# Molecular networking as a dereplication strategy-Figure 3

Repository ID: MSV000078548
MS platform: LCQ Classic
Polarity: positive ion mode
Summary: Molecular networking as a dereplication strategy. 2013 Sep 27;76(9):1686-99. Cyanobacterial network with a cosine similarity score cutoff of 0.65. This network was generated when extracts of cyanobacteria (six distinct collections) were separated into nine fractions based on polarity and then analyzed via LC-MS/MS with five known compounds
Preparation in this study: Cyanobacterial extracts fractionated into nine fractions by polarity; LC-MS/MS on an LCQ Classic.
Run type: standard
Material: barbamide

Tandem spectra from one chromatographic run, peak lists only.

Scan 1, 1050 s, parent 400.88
{"ms2": [[340.51,12],[362.53,5],[363.66,100],[364.66,8]]}

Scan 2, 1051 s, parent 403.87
{"ms2": [[118.92,4],[133.87,14],[170.68,5],[188.72,2],[242.52,50],[243.89,5],[251.82,11],[256.18,4],[302.10,10],[304.07,7],[340.30,16],[343.25,4],[353.03,17],[354.20,14],[363.67,84],[364.60,28],[365.54,61],[366.73,33],[367.84,6],[371.40,14],[372.29,6],[386.11,100],[391.71,15],[397.75,5],[403.59,32]]}

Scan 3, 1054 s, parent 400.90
{"ms2": [[340.56,8],[362.30,2],[362.92,7],[363.69,100],[364.80,3]]}

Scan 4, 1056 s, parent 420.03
{"ms2": [[129.35,5],[140.26,4],[157.90,4],[168.06,12],[174.59,21],[180.69,5],[230.12,2],[235.88,27],[265.81,9],[267.95,7],[279.66,6],[282.37,11],[283.30,10],[297.12,2],[300.03,20],[317.71,7],[324.32,9],[332.32,5],[334.13,16],[335.04,7],[351.94,48],[366.20,14],[369.27,15],[370.03,63],[376.92,10],[383.94,48],[387.94,81],[402.01,100]]}

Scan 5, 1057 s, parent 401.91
{"ms2": [[340.44,10],[363.64,100],[364.78,17],[399.59,2]]}

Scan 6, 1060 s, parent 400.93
{"ms2": [[323.00,4],[340.49,10],[363.62,100],[364.77,12],[401.05,3]]}

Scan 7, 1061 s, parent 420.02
{"ms2": [[167.77,3],[174.93,3],[180.84,8],[188.86,3],[189.97,13],[198.52,3],[207.98,5],[219.73,7],[224.13,4],[235.80,10],[243.74,5],[268.26,7],[281.69,3],[282.36,4],[284.00,5],[300.03,7],[303.77,4],[322.67,3],[324.09,12],[334.01,8],[341.73,3],[352.01,58],[369.16,4],[369.96,58],[381.36,4],[383.98,69],[387.97,22],[401.95,100]]}

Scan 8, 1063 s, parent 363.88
{"ms2": [[340.46,18],[341.17,18],[358.07,9],[363.54,100]]}

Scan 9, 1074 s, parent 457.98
{"ms2": [[201.78,6],[204.50,8],[284.82,9],[285.91,4],[316.03,9],[353.54,7],[384.56,4],[407.75,14],[413.85,9],[414.82,9],[425.22,24],[425.92,100],[455.13,13]]}

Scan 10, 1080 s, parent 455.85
{"ms2": [[188.98,9],[190.11,7],[258.30,4],[264.54,10],[352.14,10],[354.11,12],[402.08,4],[406.22,5],[419.93,8],[423.89,100],[437.54,31]]}

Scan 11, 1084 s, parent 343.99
{"ms2": [[103.04,3],[104.95,17],[121.79,100],[143.87,3],[145.63,3],[160.47,2],[162.36,2],[175.01,2],[176.73,5],[186.83,13],[204.86,3],[222.93,28],[277.04,6]]}

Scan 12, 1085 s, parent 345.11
{"ms2": [[104.84,45],[105.78,9],[121.72,100],[122.68,11],[149.96,6],[162.62,8],[163.78,3],[187.90,4],[204.83,24],[218.76,9],[222.78,4],[257.93,3],[265.29,6],[266.62,21],[273.95,6],[274.88,3],[304.75,7],[305.44,3],[326.09,16],[327.10,11]]}
